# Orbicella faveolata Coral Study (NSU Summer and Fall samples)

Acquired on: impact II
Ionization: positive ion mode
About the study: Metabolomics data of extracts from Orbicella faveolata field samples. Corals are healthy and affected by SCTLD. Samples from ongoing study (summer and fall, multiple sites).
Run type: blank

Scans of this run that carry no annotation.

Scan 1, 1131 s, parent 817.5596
#MZ | I(rel) [%]
86.0964 | 3.3
184.0733 | 100.0
413.2656 | 40.5
427.2817 | 27.1

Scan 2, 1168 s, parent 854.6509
#MZ | I(rel) [%]
85.1012 | 2.8
149.0237 | 3.6
184.0730 | 34.8
419.3144 | 11.0
441.2967 | 100.0

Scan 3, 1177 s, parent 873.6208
#MZ | I(rel) [%]
184.0736 | 14.7
315.1563 | 5.8
441.2973 | 88.9
453.2983 | 3.8
455.3130 | 100.0
873.6135 | 5.1

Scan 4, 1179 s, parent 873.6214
#MZ | I(rel) [%]
184.0734 | 10.7
441.2971 | 96.1
455.3127 | 100.0
457.3200 | 3.4

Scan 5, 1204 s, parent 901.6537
#MZ | I(rel) [%]
184.0731 | 12.8
455.3125 | 89.3
469.3286 | 100.0

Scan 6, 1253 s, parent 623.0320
#MZ | I(rel) [%]
223.0517 | 52.1
331.9543 | 25.5
393.9719 | 35.6
455.9868 | 30.5
540.0059 | 79.0
623.0291 | 100.0

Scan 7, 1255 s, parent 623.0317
#MZ | I(rel) [%]
125.9912 | 9.0
223.0516 | 100.0
279.1146 | 51.0
289.9444 | 13.4
393.9702 | 27.3
477.9902 | 32.3
540.0059 | 59.4
565.2476 | 32.7
623.0320 | 73.9

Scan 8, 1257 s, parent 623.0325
#MZ | I(rel) [%]
223.0526 | 52.3
331.9542 | 27.2
393.9723 | 46.9
540.0075 | 86.7
623.0311 | 100.0
